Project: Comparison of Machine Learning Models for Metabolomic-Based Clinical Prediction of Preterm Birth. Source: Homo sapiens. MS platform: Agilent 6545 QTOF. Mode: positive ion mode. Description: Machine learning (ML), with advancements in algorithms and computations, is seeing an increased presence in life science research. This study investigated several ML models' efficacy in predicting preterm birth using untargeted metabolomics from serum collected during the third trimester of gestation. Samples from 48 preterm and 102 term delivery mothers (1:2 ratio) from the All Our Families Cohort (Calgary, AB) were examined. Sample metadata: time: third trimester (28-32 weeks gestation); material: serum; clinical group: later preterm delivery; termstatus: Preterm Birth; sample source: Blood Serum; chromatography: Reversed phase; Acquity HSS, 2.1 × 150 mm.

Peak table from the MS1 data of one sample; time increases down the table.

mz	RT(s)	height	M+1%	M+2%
542.835	497	3.4e2	-	-
277.920	497	3.3e2	-	-
143.958	497	3.1e2	-	-
189.091	497	3.4e2	-	-
405.187	497	1.8e3	23	-
295.151	497	4.5e2	-	-
396.239	497	3.3e2	-	-
259.130	498	1.4e3	-	-
542.333	498	5.1e2	-	-
564.849	498	3.2e2	-	-
303.216	498	4.2e2	-	-
356.881	498	2.9e2	-	-
335.182	498	8.3e2	-	-
285.205	498	5.0e2	-	-
359.182	498	2.9e2	-	-
374.226	499	3.7e2	-	-
128.951	499	1.5e3	-	-
520.320	499	5.5e2	-	-
293.172	499	4.6e2	-	-
145.035	499	3.0e2	-	-
226.951	500	3.4e2	-	-
198.185	500	1.6e3	-	-
96.961	500	1.0e3	-	-
498.308	500	4.9e2	75	-
110.009	500	3.3e2	-	-
173.173	501	8.4e2	-	-
393.187	501	5.5e2	-	-
192.942	501	2.9e2	-	-
64.015	501	3.3e2	-	-
309.130	501	3.7e2	-	-
281.172	502	4.4e2	-	-
158.002	502	3.4e2	-	-
254.120	502	8.7e2	-	-
275.161	502	6.0e2	-	-
637.410	502	4.9e2	-	-
235.130	502	3.7e2	-	-
279.192	502	3.3e2	-	-
87.925	502	3.0e2	-	-
255.156	503	6.5e2	-	-
309.166	503	3.7e2	-	-
140.952	503	3.0e2	-	-
681.436	503	2.8e2	-	-
311.146	503	1.4e3	-	-
386.252	503	5.1e2	-	-
476.294	503	4.6e2	-	-
221.116	503	3.0e2	-	-
351.216	503	1.4e3	24	-
341.119	503	4.1e2	-	-
251.163	503	4.0e2	-	-
369.226	504	1.6e3	23	-
472.302	504	8.7e2	-	-
333.166	504	7.3e2	-	-
224.604	504	6.1e2	-	-
261.145	504	3.6e2	-	-
450.320	504	8.7e2	-	-
104.008	504	2.8e2	-	-
414.299	504	4.0e2	-	-
593.385	505	6.8e2	-	-
145.035	505	2.8e2	-	-
307.048	505	1.5e3	-	-
172.052	505	7.4e2	-	-
242.070	505	5.8e2	-	-
114.502	505	5.4e2	-	-
340.023	505	3.1e2	-	-
299.182	505	1.1e3	-	-
137.523	505	8.3e2	-	-
121.029	505	4.0e2	-	-
126.961	505	3.3e2	-	-
269.172	506	1.0e3	-	-
324.038	506	6.9e2	-	-
93.989	506	5.4e2	-	-
549.359	507	1.1e3	28	-
454.281	507	3.8e2	-	-
92.503	507	3.6e2	-	-
192.943	507	2.7e2	-	-
251.126	507	3.8e2	-	-
379.207	507	2.9e2	-	-
100.957	508	2.9e2	-	-
505.333	508	1.4e3	-	-
437.192	508	8.3e2	-	-
110.008	508	4.0e2	-	-
432.267	508	3.1e2	-	-
339.177	508	8.6e2	-	-
182.985	508	2.8e2	-	-
270.314	509	4.7e2	-	-
127.072	510	5.6e2	-	-
143.959	510	4.0e2	-	-
319.150	510	4.9e2	-	-
337.161	510	3.9e2	-	-
92.504	510	3.3e2	-	-
461.307	511	1.5e3	-	-
186.956	511	1.2e3	-	-
171.137	511	3.6e2	-	-
506.336	511	3.2e2	-	-
279.156	512	4.4e2	-	-
462.311	512	4.1e2	-	-
64.016	512	3.3e2	-	-
111.020	512	3.2e2	-	-
331.150	512	5.1e2	-	-
231.135	512	4.5e2	-	-
369.226	512	1.3e3	26	-
209.154	512	9.6e2	-	-
356.882	512	3.2e2	-	-
233.609	513	5.0e2	-	-
104.008	513	3.1e2	-	-
213.096	513	8.4e2	-	-
637.399	513	3.3e2	-	-
231.907	513	3.3e2	-	-
303.155	514	3.9e2	-	-
121.088	514	3.7e2	-	-
92.005	514	2.7e2	-	-
297.176	514	4.1e2	-	-
130.966	514	3.3e2	-	-
138.980	514	2.8e2	-	-
269.208	515	4.6e2	-	-
321.166	515	7.1e2	-	-
186.185	515	7.3e2	-	-
417.281	516	1.7e3	-	-
265.177	516	3.2e2	-	-
112.956	516	5.1e2	-	-
243.941	516	3.0e2	-	-
159.964	516	2.7e2	-	-
288.920	516	3.5e2	-	-
207.135	517	6.5e2	-	-
323.145	517	4.4e2	-	-
100.076	517	2.7e2	-	-
195.583	517	6.4e2	-	-
615.381	517	3.2e2	-	-
305.910	517	3.1e2	-	-
277.141	518	3.5e2	-	-
418.284	518	3.6e2	-	-
70.493	518	3.5e2	-	-
92.006	518	3.8e2	-	-
352.982	519	4.4e2	-	-
317.135	519	3.1e2	-	-
348.989	519	1.3e3	-	-
571.354	519	4.1e2	-	-
156.965	519	3.4e2	-	-
273.146	519	1.8e3	26	-
252.123	519	6.0e2	-	-
261.145	519	4.6e2	-	-
289.177	519	4.6e2	-	-
329.004	519	3.4e2	-	-
98.984	519	3.4e2	-	-
186.981	519	3.3e2	-	-
251.163	520	7.0e2	-	-
407.203	520	4.6e2	-	-
159.964	520	2.8e2	-	-
350.986	520	1.2e3	-	-
373.255	520	1.1e3	-	-
100.956	520	4.2e2	-	-
327.007	520	3.7e2	-	-
138.980	520	3.3e2	-	-
469.287	521	4.2e2	-	-
126.959	521	2.9e2	-	-
269.172	521	8.7e2	-	-
345.203	521	7.1e2	-	-
447.273	521	5.8e2	-	-
289.200	522	1.5e3	17	-
78.999	522	2.8e2	-	-
316.188	522	6.4e2	-	-
343.247	523	6.5e2	-	-
277.140	523	6.1e2	-	-
361.257	523	6.0e2	-	-
200.105	523	5.4e2	-	-
184.591	523	5.1e2	-	-
127.072	523	3.9e2	-	-
64.016	523	3.2e2	-	-
258.279	523	4.6e2	-	-
70.494	523	3.9e2	-	-
549.343	523	3.5e2	-	-
293.136	523	3.0e2	-	-
425.260	523	6.1e2	-	-
341.170	523	3.3e2	-	-
231.907	523	3.3e2	-	-
265.140	524	3.6e2	-	-
214.917	524	4.2e2	-	-
305.911	524	2.9e2	-	-
235.166	525	6.7e2	-	-
363.177	525	6.7e2	-	-
195.583	525	9.3e2	-	-
403.247	525	7.0e2	-	-
192.943	525	2.8e2	-	-
304.299	525	3.8e2	-	-
293.172	525	3.2e2	-	-
527.328	526	4.2e2	-	-
379.171	526	3.0e2	-	-
87.925	526	3.3e2	-	-
505.316	527	3.6e2	-	-
403.749	527	3.3e2	-	-
64.016	527	2.9e2	-	-
739.480	527	3.7e2	-	-
159.963	527	2.7e2	-	-
381.234	528	5.8e2	52	-
295.152	528	3.1e2	-	-
398.240	528	1.4e3	-	-
329.229	528	1.3e3	-	-
224.604	528	5.8e2	-	-
237.146	528	3.4e2	-	-
369.226	528	5.9e2	-	-
